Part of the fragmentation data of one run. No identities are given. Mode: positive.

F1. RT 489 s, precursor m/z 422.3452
mass_to_charge = [108.090, 110.991, 115.056, 121.991, 130.161, 131.104, 133.047, 135.123, 164.995, 165.036, 173.071, 197.957, 216.179, 255.147, 285.017, 287.126, 295.187, 325.091, 357.951, 358.406, 361.262, 362.343, 376.283, 380.394, 382.344, 419.183, 419.329, 422.341]
i = [4, 4, 5, 4, 4, 4, 4, 5, 5, 4, 4, 4, 4, 3, 4, 4, 4, 3, 6, 5, 3, 6, 3, 5, 4, 3, 3, 100]

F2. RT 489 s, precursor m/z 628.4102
mass_to_charge = [119.037, 149.064, 150.044, 226.036, 226.204, 227.144, 251.111, 252.979, 255.216, 268.976, 272.026, 272.173, 283.268, 284.280, 285.007, 293.069, 299.015, 300.289, 339.088, 355.065, 365.150, 383.338, 383.362, 420.332, 431.237, 626.413, 626.504, 628.408]
i = [4, 4, 6, 5, 4, 6, 4, 5, 4, 4, 4, 4, 5, 4, 8, 4, 5, 4, 6, 5, 5, 5, 5, 4, 4, 8, 4, 100]

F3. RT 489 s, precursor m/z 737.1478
mass_to_charge = [172.152, 175.017, 246.174, 265.179, 309.094, 336.322, 339.283, 341.347, 379.250, 382.353, 383.356, 385.243, 400.366, 401.367, 402.355, 402.402, 422.337, 430.779, 489.918, 523.015, 733.566, 734.013, 734.522, 735.351, 735.481, 735.520, 735.619, 737.139]
i = [20, 8, 13, 7, 7, 10, 8, 7, 8, 30, 18, 10, 28, 11, 15, 10, 9, 8, 8, 8, 8, 8, 17, 17, 27, 48, 9, 100]

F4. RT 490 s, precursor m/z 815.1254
mass_to_charge = [168.049, 188.155, 190.173, 288.198, 301.139, 382.350, 383.358, 396.366, 400.354, 413.269, 414.270, 414.375, 417.300, 419.340, 420.321, 422.341, 423.342, 424.339, 443.065, 448.279, 721.189, 811.149, 811.238, 812.157, 812.259, 813.006, 813.161, 815.117]
i = [4, 4, 4, 4, 9, 16, 9, 7, 6, 29, 12, 7, 5, 6, 6, 100, 22, 11, 4, 5, 4, 10, 4, 14, 7, 5, 21, 48]

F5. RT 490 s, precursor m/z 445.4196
mass_to_charge = [102.073, 103.054, 103.072, 121.070, 146.098, 149.047, 150.129, 167.817, 171.036, 172.152, 173.152, 178.122, 190.162, 200.204, 209.041, 238.201, 266.999, 324.987, 382.349, 383.353, 383.429, 384.355, 400.355, 402.349, 428.382, 442.338, 443.332, 443.372]
i = [8, 8, 8, 8, 16, 32, 8, 8, 8, 34, 9, 8, 9, 11, 8, 8, 11, 8, 100, 33, 8, 10, 31, 8, 8, 8, 13, 15]

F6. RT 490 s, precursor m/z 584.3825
mass_to_charge = [77.023, 147.079, 149.057, 161.060, 215.099, 223.064, 225.047, 269.134, 270.979, 272.003, 283.262, 299.088, 329.245, 331.163, 343.043, 360.053, 374.161, 417.050, 446.916, 460.941, 544.444, 559.355, 567.298, 581.178, 582.046, 582.405, 582.877, 584.378]
i = [6, 6, 8, 6, 6, 5, 7, 6, 6, 5, 6, 7, 5, 12, 6, 6, 6, 6, 7, 6, 6, 5, 6, 7, 5, 8, 8, 100]

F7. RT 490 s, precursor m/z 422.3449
mass_to_charge = [88.051, 108.049, 123.118, 128.002, 150.058, 185.129, 189.021, 190.069, 216.185, 225.272, 228.134, 228.263, 276.068, 278.140, 280.124, 324.908, 352.058, 365.158, 367.285, 370.971, 377.248, 380.046, 380.384, 383.352, 396.141, 405.360, 420.287, 422.342]
i = [3, 3, 3, 2, 3, 3, 4, 3, 2, 3, 4, 3, 3, 3, 3, 3, 3, 2, 2, 3, 3, 3, 3, 3, 3, 3, 3, 100]

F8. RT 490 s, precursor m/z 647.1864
mass_to_charge = [116.856, 149.046, 150.041, 161.081, 167.054, 172.147, 173.130, 177.078, 178.079, 195.087, 197.082, 203.124, 219.172, 221.134, 223.114, 246.173, 322.158, 335.216, 379.261, 395.229, 439.260, 471.418, 501.358, 643.550, 644.550, 645.432, 645.543, 647.183]
i = [12, 47, 17, 20, 15, 13, 17, 25, 16, 19, 14, 15, 17, 14, 26, 12, 16, 12, 17, 12, 13, 21, 13, 51, 100, 22, 61, 79]

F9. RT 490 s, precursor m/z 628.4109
mass_to_charge = [157.844, 172.151, 177.186, 210.050, 210.216, 223.074, 225.044, 255.122, 270.275, 272.003, 285.999, 286.999, 290.135, 329.010, 355.074, 382.344, 383.383, 425.345, 448.300, 460.939, 478.008, 520.947, 547.804, 607.039, 615.465, 626.412, 626.478, 628.408]
i = [6, 7, 7, 6, 9, 12, 6, 6, 8, 6, 6, 8, 7, 7, 7, 11, 10, 6, 6, 6, 6, 9, 6, 6, 7, 7, 6, 100]

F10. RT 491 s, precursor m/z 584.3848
mass_to_charge = [133.093, 208.096, 209.050, 213.980, 219.177, 220.120, 223.062, 225.042, 225.072, 226.046, 240.096, 256.229, 268.987, 271.011, 283.284, 284.034, 285.021, 303.045, 328.001, 331.162, 345.966, 419.236, 423.227, 438.303, 510.410, 581.907, 582.418, 584.384]
i = [8, 7, 6, 6, 6, 6, 8, 14, 6, 7, 6, 7, 7, 8, 7, 6, 7, 7, 8, 6, 10, 9, 6, 6, 7, 6, 17, 100]

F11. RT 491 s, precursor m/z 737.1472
mass_to_charge = [93.099, 149.049, 157.123, 167.057, 172.153, 173.156, 219.185, 246.169, 287.149, 340.294, 382.348, 383.349, 385.228, 400.365, 401.371, 402.355, 403.370, 403.960, 422.341, 537.360, 712.952, 733.546, 734.174, 734.470, 734.540, 735.183, 735.520, 737.142]
i = [11, 13, 10, 14, 11, 14, 11, 13, 9, 11, 34, 16, 13, 27, 10, 37, 9, 10, 12, 9, 9, 9, 11, 12, 12, 13, 42, 100]

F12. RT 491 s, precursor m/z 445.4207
mass_to_charge = [59.033, 103.061, 109.080, 118.074, 124.117, 131.088, 146.112, 148.113, 149.047, 149.100, 150.041, 170.130, 172.115, 172.152, 173.157, 190.143, 190.165, 262.064, 299.064, 382.350, 382.394, 383.352, 399.174, 400.357, 401.371, 401.412, 402.362, 442.440]
i = [11, 21, 10, 11, 10, 16, 12, 10, 20, 17, 10, 10, 10, 43, 12, 10, 20, 10, 10, 100, 22, 52, 13, 39, 18, 10, 22, 13]

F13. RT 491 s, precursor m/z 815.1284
mass_to_charge = [301.136, 382.349, 383.349, 396.364, 400.356, 400.380, 401.365, 413.267, 414.267, 414.378, 414.425, 419.313, 420.319, 422.344, 422.412, 423.347, 424.349, 425.357, 455.285, 811.154, 812.162, 812.488, 812.517, 813.012, 813.058, 813.149, 813.519, 815.121]
i = [10, 17, 7, 8, 12, 5, 10, 23, 9, 10, 6, 6, 5, 100, 7, 35, 9, 7, 5, 7, 15, 9, 7, 7, 6, 30, 9, 46]

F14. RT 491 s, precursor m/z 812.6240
mass_to_charge = [119.068, 149.047, 149.095, 172.148, 190.160, 203.972, 216.129, 274.103, 301.142, 382.352, 396.366, 411.310, 413.266, 414.269, 414.375, 415.274, 416.911, 417.327, 422.341, 423.344, 424.336, 628.890, 682.111, 782.518, 798.092, 809.536, 810.555, 811.076]
i = [6, 9, 6, 7, 8, 6, 7, 6, 11, 13, 9, 15, 40, 10, 11, 9, 6, 7, 100, 42, 13, 10, 7, 9, 7, 11, 8, 9]

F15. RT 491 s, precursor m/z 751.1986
mass_to_charge = [136.995, 144.088, 158.139, 179.110, 225.041, 255.167, 300.056, 342.046, 348.983, 353.309, 354.299, 359.002, 377.055, 382.355, 385.243, 400.352, 400.379, 401.111, 401.366, 410.242, 443.045, 665.470, 713.940, 747.503, 748.138, 749.538, 749.659, 751.196]
i = [7, 7, 6, 6, 6, 6, 7, 7, 6, 10, 11, 6, 6, 13, 7, 7, 9, 6, 8, 6, 6, 6, 6, 10, 7, 100, 7, 63]

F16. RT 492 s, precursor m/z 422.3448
mass_to_charge = [161.095, 167.056, 167.083, 196.106, 197.015, 198.901, 199.145, 199.805, 219.814, 221.104, 221.154, 229.005, 240.179, 244.152, 267.103, 305.994, 332.670, 348.318, 368.872, 369.154, 383.348, 386.324, 406.333, 407.279, 412.275, 417.130, 419.387, 422.343]
i = [3, 4, 3, 3, 3, 3, 3, 4, 3, 4, 4, 4, 4, 4, 3, 4, 4, 3, 4, 3, 3, 4, 4, 3, 3, 3, 3, 100]

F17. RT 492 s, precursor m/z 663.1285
mass_to_charge = [149.045, 188.095, 189.125, 205.101, 221.078, 253.033, 258.177, 260.186, 261.999, 262.879, 263.126, 289.002, 300.151, 311.294, 318.371, 319.984, 320.148, 346.362, 382.336, 553.137, 629.923, 649.457, 660.167, 660.475, 661.341, 661.484, 661.608, 663.128]
i = [10, 7, 5, 5, 5, 5, 7, 5, 5, 5, 5, 6, 5, 5, 5, 5, 5, 5, 5, 5, 6, 6, 5, 7, 6, 100, 6, 54]

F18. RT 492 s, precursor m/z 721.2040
mass_to_charge = [147.066, 151.029, 172.151, 219.210, 223.054, 232.034, 253.122, 273.169, 295.161, 307.220, 321.326, 325.286, 358.211, 404.987, 462.947, 480.981, 496.835, 597.333, 692.966, 699.077, 709.913, 717.567, 718.565, 719.142, 719.223, 719.323, 719.492, 721.203]
i = [12, 9, 14, 9, 10, 9, 9, 9, 9, 8, 9, 8, 9, 11, 10, 9, 9, 10, 9, 10, 10, 20, 26, 10, 11, 10, 52, 100]

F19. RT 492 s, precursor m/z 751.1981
mass_to_charge = [61.002, 108.094, 117.095, 156.085, 215.145, 238.134, 271.089, 311.087, 353.299, 382.350, 386.238, 422.344, 428.928, 457.495, 517.356, 618.749, 704.857, 721.841, 728.121, 728.488, 747.484, 747.812, 747.991, 748.051, 748.570, 749.144, 749.540, 751.195]
i = [8, 8, 8, 8, 8, 8, 10, 8, 11, 17, 13, 10, 9, 8, 11, 8, 9, 8, 8, 9, 9, 14, 9, 9, 13, 10, 100, 75]

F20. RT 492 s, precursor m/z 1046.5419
mass_to_charge = [172.156, 382.349, 383.342, 422.342, 423.341, 424.348, 642.149, 645.218, 647.187, 647.361, 648.183, 648.359, 649.076, 649.183, 649.362, 650.187, 650.351, 651.175, 651.345, 663.109]
i = [4, 6, 3, 9, 10, 4, 3, 3, 100, 3, 65, 33, 6, 34, 20, 18, 10, 5, 6, 3]

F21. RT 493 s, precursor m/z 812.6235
mass_to_charge = [126.085, 172.150, 301.139, 382.350, 396.366, 400.353, 409.280, 411.306, 413.263, 414.269, 415.372, 416.319, 422.342, 423.348, 424.341, 427.340, 455.290, 534.957, 535.094, 609.005, 636.884, 668.963, 809.535, 810.196, 810.433, 810.493, 810.545, 810.562]
i = [4, 8, 6, 12, 11, 8, 4, 8, 36, 13, 5, 6, 100, 46, 9, 4, 4, 4, 6, 5, 4, 5, 7, 5, 5, 5, 5, 5]

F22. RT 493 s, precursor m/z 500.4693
mass_to_charge = [100.064, 120.091, 121.105, 130.106, 133.054, 135.035, 148.117, 149.046, 150.043, 150.134, 151.027, 169.049, 172.150, 173.151, 177.075, 177.165, 178.164, 190.159, 195.081, 212.119, 225.043, 382.350, 384.353, 400.354, 402.357, 457.401, 497.343, 498.353]
i = [6, 6, 6, 7, 5, 6, 8, 16, 9, 6, 10, 8, 100, 24, 5, 7, 7, 7, 6, 10, 7, 19, 9, 6, 16, 8, 6, 9]

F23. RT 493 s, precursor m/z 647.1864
mass_to_charge = [114.096, 149.045, 151.044, 161.079, 172.149, 173.132, 177.075, 178.090, 196.089, 216.161, 223.116, 235.746, 289.154, 311.311, 330.180, 381.360, 386.300, 439.261, 473.419, 612.423, 620.268, 643.543, 644.539, 645.207, 645.432, 645.497, 645.548, 647.182]
i = [8, 20, 10, 10, 19, 8, 13, 14, 10, 7, 10, 8, 9, 10, 10, 9, 7, 10, 12, 9, 7, 32, 61, 15, 9, 18, 57, 100]

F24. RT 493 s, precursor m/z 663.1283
mass_to_charge = [103.076, 134.072, 146.099, 163.006, 169.053, 169.089, 202.107, 203.118, 225.030, 225.137, 297.024, 334.192, 339.251, 351.349, 382.122, 382.347, 439.294, 534.363, 561.987, 629.424, 649.466, 660.301, 660.423, 661.228, 661.337, 661.484, 663.128]
i = [6, 6, 9, 6, 6, 6, 6, 6, 6, 6, 6, 6, 7, 9, 7, 14, 6, 7, 9, 6, 8, 6, 9, 7, 9, 100, 45]

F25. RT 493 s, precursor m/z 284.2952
mass_to_charge = [117.119, 121.105, 130.122, 131.994, 135.112, 144.135, 148.104, 168.056, 173.113, 175.842, 187.109, 200.106, 213.091, 228.025, 236.110, 242.235, 246.303, 249.136, 271.121, 284.294]
i = [20, 15, 20, 18, 14, 12, 15, 10, 9, 15, 17, 4, 17, 10, 14, 10, 7, 19, 12, 100]

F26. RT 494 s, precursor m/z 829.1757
mass_to_charge = [173.154, 226.955, 382.346, 383.350, 400.357, 410.377, 422.343, 423.349, 423.417, 424.342, 425.345, 426.346, 427.319, 427.343, 428.326, 431.356, 431.384, 594.945, 738.370, 761.000, 825.278, 825.534, 826.209, 826.528, 827.100, 827.217, 827.551, 829.172]
i = [8, 7, 11, 10, 7, 7, 55, 63, 7, 88, 38, 36, 7, 9, 6, 7, 8, 7, 7, 7, 6, 10, 10, 9, 9, 17, 7, 100]

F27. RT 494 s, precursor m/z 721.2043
mass_to_charge = [122.098, 130.163, 158.064, 229.147, 262.138, 295.153, 311.291, 320.229, 333.371, 371.158, 382.343, 384.126, 390.945, 420.010, 422.333, 433.023, 463.961, 540.360, 588.217, 678.555, 712.606, 717.561, 718.553, 718.602, 719.238, 719.490, 719.563, 721.204]
i = [7, 7, 7, 7, 7, 7, 11, 9, 7, 10, 10, 7, 7, 7, 12, 7, 7, 7, 7, 8, 7, 27, 20, 8, 12, 27, 21, 100]

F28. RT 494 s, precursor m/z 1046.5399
mass_to_charge = [172.149, 382.348, 422.342, 423.345, 647.185, 647.385, 648.184, 648.359, 649.067, 649.185, 649.355, 650.181, 650.357, 651.180, 651.370, 1045.014]
i = [4, 6, 12, 4, 100, 7, 62, 38, 5, 35, 15, 15, 11, 4, 4, 4]

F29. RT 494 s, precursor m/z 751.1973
mass_to_charge = [109.118, 148.145, 163.146, 239.095, 327.091, 329.172, 350.306, 351.280, 353.292, 382.354, 385.239, 386.238, 389.264, 393.274, 400.358, 416.025, 422.340, 431.196, 478.964, 491.019, 737.137, 747.486, 748.519, 748.541, 749.188, 749.432, 749.534, 751.190]
i = [6, 6, 6, 6, 7, 10, 6, 12, 12, 16, 11, 6, 6, 6, 7, 8, 8, 6, 7, 7, 7, 6, 8, 10, 10, 11, 100, 80]

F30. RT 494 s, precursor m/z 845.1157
mass_to_charge = [149.041, 331.209, 356.296, 357.293, 372.163, 381.250, 382.346, 383.343, 400.360, 422.339, 423.348, 445.337, 445.400, 447.337, 448.330, 449.344, 486.978, 668.970, 810.522, 841.218, 841.264, 841.492, 843.130, 843.165, 843.236, 843.293, 843.562, 845.112]
i = [16, 13, 15, 11, 12, 10, 25, 10, 13, 17, 12, 15, 12, 30, 16, 13, 10, 12, 10, 11, 13, 12, 19, 22, 12, 16, 12, 100]

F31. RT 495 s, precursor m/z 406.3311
mass_to_charge = [101.042, 130.061, 131.063, 133.081, 135.052, 135.938, 147.123, 148.116, 150.114, 151.102, 173.161, 174.159, 193.158, 213.112, 216.899, 321.230, 346.895, 360.320, 361.301, 361.329, 382.349, 383.340, 385.356, 386.359, 403.358, 404.363, 404.406, 406.327]
i = [13, 14, 12, 13, 14, 13, 15, 13, 17, 11, 12, 23, 13, 14, 12, 12, 13, 17, 13, 19, 12, 27, 41, 24, 100, 54, 12, 14]

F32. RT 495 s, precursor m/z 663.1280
mass_to_charge = [149.066, 172.148, 173.128, 191.055, 195.111, 203.149, 254.947, 263.130, 281.120, 283.047, 313.962, 351.137, 382.348, 471.271, 605.384, 612.410, 644.433, 648.435, 648.476, 650.369, 659.901, 660.346, 660.420, 661.222, 661.382, 661.485, 661.611, 663.125]
i = [8, 9, 11, 7, 7, 7, 11, 6, 6, 11, 7, 6, 10, 7, 8, 7, 7, 9, 12, 8, 6, 7, 9, 10, 12, 100, 7, 66]

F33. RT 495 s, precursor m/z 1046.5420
mass_to_charge = [172.149, 382.352, 422.340, 423.343, 646.173, 647.186, 647.259, 647.369, 648.183, 648.357, 649.074, 649.183, 649.358, 650.077, 650.187, 650.360, 651.188, 1043.036]
i = [3, 5, 19, 4, 3, 100, 4, 4, 56, 33, 4, 36, 14, 4, 7, 10, 5, 4]

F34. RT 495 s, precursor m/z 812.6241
mass_to_charge = [301.139, 301.168, 361.326, 382.349, 383.355, 385.170, 396.368, 400.358, 407.329, 411.305, 412.318, 413.266, 414.267, 422.343, 423.345, 424.341, 425.355, 668.963, 809.540, 810.498, 810.544, 811.064]
i = [6, 3, 7, 10, 3, 3, 4, 5, 6, 6, 4, 30, 11, 100, 23, 8, 3, 3, 5, 4, 4, 3]

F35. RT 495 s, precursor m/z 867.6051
mass_to_charge = [172.152, 173.156, 219.171, 268.131, 299.067, 382.342, 383.347, 400.358, 422.340, 456.362, 464.351, 465.319, 466.323, 466.389, 466.479, 466.530, 467.311, 468.325, 469.292, 469.328, 470.294, 471.302, 471.369, 472.306, 483.393, 865.624, 865.724, 867.601]
i = [5, 5, 5, 5, 5, 6, 5, 6, 12, 4, 4, 20, 8, 6, 5, 5, 5, 6, 15, 7, 5, 5, 5, 5, 5, 7, 5, 100]

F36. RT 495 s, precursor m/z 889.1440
mass_to_charge = [130.157, 356.304, 383.351, 422.343, 423.345, 462.271, 470.394, 486.328, 487.232, 488.357, 489.329, 490.352, 491.357, 492.350, 492.393, 493.344, 493.378, 494.360, 876.101, 885.187, 885.581, 886.182, 886.587, 887.058, 887.115, 887.183, 887.398, 889.140]
i = [8, 8, 11, 40, 29, 6, 7, 8, 9, 11, 6, 20, 12, 11, 21, 7, 12, 9, 6, 7, 7, 12, 7, 7, 9, 23, 7, 100]

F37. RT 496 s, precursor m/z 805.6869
mass_to_charge = [103.057, 172.151, 173.152, 174.151, 190.162, 191.161, 357.299, 360.323, 361.325, 382.349, 383.352, 384.352, 385.352, 400.359, 401.363, 402.358, 403.359, 404.354, 406.328, 407.332, 408.334, 422.342, 423.344]
i = [3, 11, 8, 3, 6, 4, 4, 56, 19, 82, 84, 45, 11, 37, 34, 44, 24, 6, 100, 29, 5, 25, 9]

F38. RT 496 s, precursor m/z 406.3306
mass_to_charge = [119.061, 122.070, 125.069, 133.090, 137.035, 141.096, 148.098, 152.153, 158.106, 167.091, 169.027, 172.154, 174.147, 196.116, 228.236, 250.169, 270.284, 318.265, 345.326, 360.319, 361.316, 378.307, 384.366, 385.354, 386.343, 386.373, 403.359, 404.357]
i = [13, 13, 13, 12, 13, 11, 17, 14, 11, 11, 13, 11, 35, 11, 14, 11, 13, 13, 11, 40, 24, 13, 18, 35, 13, 11, 100, 45]

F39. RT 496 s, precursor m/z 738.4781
mass_to_charge = [120.088, 144.079, 168.051, 172.149, 267.005, 283.262, 284.276, 337.197, 340.389, 355.086, 377.101, 382.349, 382.414, 383.354, 401.306, 402.361, 403.359, 494.268, 517.057, 648.899, 734.531, 735.206, 735.342, 735.385, 735.525, 736.373, 736.513, 738.473]
i = [3, 3, 2, 3, 3, 3, 2, 2, 3, 3, 2, 5, 2, 6, 2, 7, 4, 2, 3, 2, 3, 4, 2, 3, 29, 4, 8, 100]

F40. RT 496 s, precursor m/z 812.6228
mass_to_charge = [149.042, 172.151, 190.154, 301.145, 361.332, 382.350, 383.343, 396.376, 400.357, 401.370, 406.325, 406.354, 407.341, 408.341, 411.307, 413.264, 414.268, 416.298, 416.367, 422.342, 423.342, 424.344, 534.962, 738.972, 780.535, 809.532, 810.859, 810.995]
i = [3, 4, 4, 12, 4, 10, 7, 9, 4, 5, 4, 4, 8, 4, 9, 46, 7, 8, 4, 100, 36, 12, 4, 4, 4, 7, 6, 4]

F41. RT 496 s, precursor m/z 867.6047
mass_to_charge = [149.041, 172.153, 382.345, 385.173, 385.240, 422.341, 423.344, 425.357, 438.315, 465.316, 465.390, 466.320, 466.357, 467.319, 468.331, 469.292, 470.298, 470.389, 471.313, 472.324, 472.430, 483.376, 535.967, 595.949, 863.659, 865.282, 865.609, 867.600]
i = [5, 15, 10, 5, 4, 11, 7, 5, 6, 13, 4, 9, 6, 9, 12, 13, 5, 7, 7, 4, 5, 5, 6, 4, 5, 7, 16, 100]

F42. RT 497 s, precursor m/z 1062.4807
mass_to_charge = [172.149, 173.149, 190.163, 382.352, 383.118, 383.351, 400.361, 422.340, 423.347, 662.370, 663.125, 663.383, 663.430, 664.123, 664.284, 664.331, 664.363, 664.417, 665.123, 665.432, 666.123, 667.104, 668.124, 1058.725, 1059.092, 1059.351, 1059.726, 1060.066]
i = [7, 3, 3, 13, 3, 4, 4, 36, 9, 8, 100, 3, 11, 53, 4, 3, 3, 5, 45, 3, 13, 5, 4, 10, 4, 3, 11, 4]

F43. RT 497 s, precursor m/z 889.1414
mass_to_charge = [149.048, 167.054, 246.174, 354.356, 356.297, 369.175, 382.347, 383.353, 402.356, 422.343, 423.346, 424.340, 485.299, 487.337, 488.262, 488.321, 489.368, 490.355, 491.336, 492.376, 493.384, 494.386, 672.919, 716.970, 886.191, 887.172, 887.329, 889.139]
i = [12, 9, 8, 13, 8, 9, 17, 13, 9, 46, 11, 9, 7, 9, 7, 8, 8, 19, 19, 17, 8, 12, 8, 8, 22, 30, 7, 100]

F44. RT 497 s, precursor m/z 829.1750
mass_to_charge = [149.046, 167.052, 270.716, 382.346, 422.340, 423.344, 424.340, 425.344, 426.343, 427.341, 428.344, 433.339, 469.286, 682.985, 760.503, 760.999, 813.085, 825.216, 825.569, 825.578, 826.027, 826.084, 826.217, 826.565, 827.105, 827.206, 827.572, 829.172]
i = [5, 7, 6, 14, 56, 50, 100, 52, 25, 7, 6, 7, 7, 6, 6, 5, 6, 10, 14, 10, 8, 5, 10, 6, 8, 15, 6, 62]

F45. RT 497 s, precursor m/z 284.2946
mass_to_charge = [102.092, 124.885, 127.005, 134.106, 144.143, 186.172, 198.080, 219.271, 222.957, 229.234, 232.995, 253.062, 267.288, 268.975, 269.157, 272.134, 282.284, 284.293]
i = [17, 17, 19, 25, 18, 16, 14, 7, 16, 15, 3, 23, 12, 23, 13, 12, 12, 100]

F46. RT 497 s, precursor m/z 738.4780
mass_to_charge = [151.100, 166.082, 208.125, 246.172, 283.259, 382.348, 383.360, 385.234, 400.359, 402.357, 403.352, 422.340, 440.373, 534.956, 600.749, 718.453, 734.541, 735.522, 736.212, 736.393, 736.503, 738.473]
i = [2, 2, 2, 2, 2, 6, 3, 3, 2, 9, 2, 4, 2, 2, 2, 2, 2, 20, 2, 2, 10, 100]

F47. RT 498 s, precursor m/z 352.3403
mass_to_charge = [68.933, 97.048, 99.088, 111.114, 119.089, 121.101, 130.984, 156.080, 158.143, 172.987, 190.999, 191.999, 193.008, 195.989, 207.032, 223.058, 223.865, 225.041, 227.026, 228.034, 228.996, 240.968, 271.950, 283.023, 293.161, 310.032, 326.199, 350.188]
i = [26, 20, 23, 19, 18, 25, 21, 31, 36, 21, 26, 26, 23, 22, 55, 60, 21, 100, 19, 19, 19, 17, 20, 19, 23, 22, 19, 27]

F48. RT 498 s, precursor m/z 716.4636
mass_to_charge = [144.076, 188.095, 195.083, 218.080, 235.102, 239.104, 267.117, 295.151, 305.208, 311.307, 321.130, 371.168, 382.343, 400.345, 413.236, 520.950, 594.933, 596.027, 685.006, 692.803, 713.443, 714.158, 714.483, 714.679, 714.857, 714.962, 716.460]
i = [3, 3, 3, 3, 5, 3, 3, 3, 2, 3, 3, 3, 3, 3, 3, 3, 4, 2, 3, 3, 3, 4, 6, 3, 3, 3, 100]

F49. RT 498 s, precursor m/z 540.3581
mass_to_charge = [63.926, 133.086, 137.109, 148.091, 154.025, 169.027, 201.963, 212.230, 213.256, 240.163, 240.267, 267.021, 274.270, 283.258, 304.035, 311.293, 319.127, 387.121, 398.403, 402.418, 407.150, 410.101, 412.117, 501.312, 538.409, 538.572, 538.661, 540.356]
i = [10, 10, 15, 10, 12, 10, 10, 26, 12, 9, 17, 9, 12, 19, 12, 12, 9, 9, 12, 12, 10, 11, 10, 9, 10, 13, 10, 100]

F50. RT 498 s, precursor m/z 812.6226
mass_to_charge = [171.002, 275.012, 301.144, 382.351, 382.387, 389.056, 396.360, 400.362, 412.319, 413.114, 413.265, 414.270, 417.329, 421.290, 422.286, 422.341, 423.347, 424.340, 425.361, 434.157, 457.370, 654.726, 699.781, 809.524, 810.053, 810.502, 810.564, 810.832]
i = [5, 5, 8, 10, 6, 5, 9, 7, 5, 6, 50, 29, 6, 6, 5, 100, 50, 15, 10, 5, 5, 6, 5, 11, 8, 8, 7, 6]

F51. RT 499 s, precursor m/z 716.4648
mass_to_charge = [84.897, 149.043, 207.067, 232.130, 235.102, 251.091, 285.020, 295.155, 319.152, 356.297, 359.036, 382.341, 383.362, 400.337, 402.358, 403.374, 510.274, 520.930, 680.703, 713.451, 713.795, 714.123, 714.200, 714.380, 714.438, 714.487, 716.460]
i = [2, 2, 3, 2, 2, 2, 2, 3, 2, 2, 3, 3, 2, 2, 2, 2, 2, 2, 2, 2, 2, 3, 3, 2, 3, 3, 100]

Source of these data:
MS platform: maXis
Run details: run type: blank
Study: ICBG Stuffs Upload
